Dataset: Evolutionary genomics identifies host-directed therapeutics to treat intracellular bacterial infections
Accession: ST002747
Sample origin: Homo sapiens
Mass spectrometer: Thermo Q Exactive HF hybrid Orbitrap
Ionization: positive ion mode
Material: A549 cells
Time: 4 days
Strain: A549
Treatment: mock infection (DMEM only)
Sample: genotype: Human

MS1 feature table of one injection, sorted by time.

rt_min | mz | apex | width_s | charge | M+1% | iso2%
9.92 | 241.031 | 6.3e5 | 4 | - | - | -
9.92 | 510.524 | 5.5e5 | 5 | - | - | -
9.92 | 277.687 | 4.0e5 | 3 | - | - | -
9.92 | 510.724 | 3.0e5 | 6 | - | - | -
9.92 | 383.240 | 2.6e5 | 4 | - | - | -
9.92 | 603.572 | 2.6e5 | 6 | - | - | -
9.92 | 184.121 | 2.5e5 | 4 | - | - | -
9.93 | 507.921 | 2.9e5 | 3 | - | - | -
9.94 | 192.124 | 4.5e5 | 3 | - | - | -
9.94 | 291.130 | 3.4e5 | 4 | - | - | -
9.94 | 717.705 | 7.1e5 | 3 | 3 | 85 | -
9.94 | 470.926 | 5.9e5 | 3 | 3 | 66 | -
9.94 | 411.230 | 3.9e5 | 3 | 3 | 78 | -
9.94 | 255.158 | 2.7e5 | 4 | - | - | -
9.94 | 321.208 | 2.5e5 | 2 | - | - | -
9.95 | 504.917 | 2.2e6 | 5 | - | - | -
9.95 | 504.717 | 1.7e6 | 4 | - | - | -
9.95 | 339.193 | 1.0e6 | 2 | 3 | 42 | -
9.95 | 271.687 | 7.3e5 | 3 | 2 | 29 | -
9.95 | 300.695 | 6.4e5 | 3 | 2 | 39 | -
9.95 | 631.146 | 6.3e5 | 2 | - | - | -
9.95 | 630.895 | 5.0e5 | 4 | 2 | 45 | -
9.95 | 206.055 | 4.5e5 | 3 | - | - | -
9.95 | 187.642 | 4.0e5 | 3 | - | - | -
9.95 | 510.323 | 3.7e5 | 8 | - | - | -
9.95 | 367.139 | 3.6e5 | 3 | - | - | -
9.95 | 505.519 | 3.6e5 | 5 | - | - | -
9.95 | 319.161 | 3.5e5 | 4 | - | - | -
9.95 | 538.781 | 2.8e5 | 2 | - | - | -
9.95 | 630.644 | 2.8e5 | 3 | - | - | -
9.95 | 470.783 | 2.5e5 | 2 | - | - | -
9.96 | 476.278 | 2.3e6 | 3 | 2 | 51 | -
9.96 | 340.081 | 2.2e6 | 3 | 1 | 13 | -
9.96 | 505.118 | 1.6e6 | 5 | - | - | -
9.96 | 508.286 | 9.4e5 | 2 | 2 | 70 | -
9.96 | 252.163 | 7.8e5 | 3 | 2 | 26 | -
9.96 | 505.319 | 7.2e5 | 5 | - | - | -
9.96 | 309.165 | 5.6e5 | 5 | - | - | -
9.96 | 775.497 | 2.7e5 | 3 | - | - | -
9.96 | 391.182 | 2.6e5 | 3 | - | - | -
9.96 | 236.168 | 2.5e5 | 3 | - | - | -
9.96 | 529.290 | 1.0e6 | 3 | 3 | 78 | -
9.96 | 180.088 | 5.6e5 | 3 | - | - | -
9.97 | 100.076 | 2.0e6 | 16 | - | - | -
9.97 | 793.431 | 7.5e5 | 3 | 2 | 76 | -
9.98 | 554.078 | 1.6e6 | 3 | 1 | 17 | -
9.98 | 93.074 | 1.2e6 | 20 | - | - | -
9.98 | 321.177 | 1.2e6 | 3 | 1 | 11 | -
9.98 | 430.241 | 6.5e5 | 3 | - | - | -
9.98 | 427.921 | 6.4e5 | 3 | 3 | 89 | -
9.98 | 451.167 | 5.6e5 | 2 | - | - | -
9.98 | 499.311 | 4.1e5 | 4 | - | - | -
9.98 | 287.163 | 3.6e5 | 4 | 3 | 62 | -
9.98 | 499.111 | 2.5e5 | 5 | - | - | -
9.98 | 499.512 | 2.7e5 | 4 | - | - | -
9.99 | 77.039 | 5.1e5 | 6 | - | - | -
10.00 | 517.936 | 2.6e5 | 3 | 3 | 66 | -
10.01 | 330.208 | 1.7e6 | 2 | 2 | 35 | -
10.01 | 216.153 | 5.3e5 | 3 | 2 | 26 | -
10.01 | 779.519 | 5.0e5 | 4 | - | - | -
10.01 | 431.297 | 4.1e5 | 3 | - | - | -
10.01 | 857.670 | 2.6e5 | 3 | - | - | -
10.01 | 845.964 | 2.5e5 | 5 | - | - | -
10.01 | 441.111 | 2.4e5 | 3 | - | - | -
10.01 | 422.707 | 1.8e6 | 2 | 2 | 39 | -
10.01 | 249.054 | 1.5e6 | 8 | 1 | 9 | -
10.01 | 469.270 | 7.7e5 | 3 | 2 | 43 | -
10.01 | 769.243 | 3.3e5 | 3 | - | - | -
10.01 | 173.134 | 3.3e5 | 3 | - | - | -
10.01 | 724.738 | 3.2e5 | 2 | 3 | 78 | -
10.01 | 779.701 | 3.2e5 | 7 | - | - | -
10.01 | 652.316 | 3.0e5 | 3 | 2 | 75 | -
10.01 | 846.066 | 2.6e5 | 3 | - | - | -
10.01 | 857.268 | 2.5e5 | 2 | - | - | -
10.02 | 857.470 | 3.9e5 | 3 | - | - | -
10.02 | 779.792 | 3.4e5 | 3 | - | - | -
10.02 | 845.864 | 2.5e5 | 3 | - | - | -
10.02 | 769.426 | 2.5e5 | 2 | - | - | -
10.03 | 298.052 | 2.0e6 | 3 | 1 | 9 | 10
10.03 | 61.040 | 1.0e6 | 4 | - | - | -
10.04 | 110.009 | 1.1e6 | 2 | - | - | -
10.04 | 306.197 | 7.4e5 | 3 | - | - | -
10.04 | 589.044 | 4.5e5 | 2 | - | - | -
10.04 | 779.610 | 4.4e5 | 3 | - | - | -
10.04 | 473.199 | 2.9e5 | 3 | - | - | -
10.04 | 665.039 | 5.7e5 | 3 | 1 | 19 | -
10.05 | 422.036 | 2.3e6 | 3 | 1 | 11 | -
10.05 | 128.019 | 1.4e6 | 2 | - | - | -
10.05 | 567.062 | 1.2e6 | 3 | 1 | 20 | -
10.05 | 64.897 | 6.8e5 | 3 | - | - | -
10.05 | 443.759 | 4.9e5 | 3 | 2 | 45 | -
10.05 | 97.028 | 4.4e5 | 3 | - | - | -
10.05 | 64.899 | 3.3e5 | 3 | - | - | -
10.05 | 249.163 | 2.9e5 | 5 | - | - | -
10.05 | 705.222 | 2.7e5 | 3 | - | - | -
10.05 | 146.020 | 2.6e5 | 3 | - | - | -
10.06 | 214.640 | 3.4e5 | 5 | - | - | -
10.06 | 306.699 | 2.8e5 | 4 | - | - | -
10.06 | 589.030 | 1.5e6 | 3 | 1 | 29 | 21
10.06 | 273.174 | 3.9e5 | 3 | 2 | 24 | -
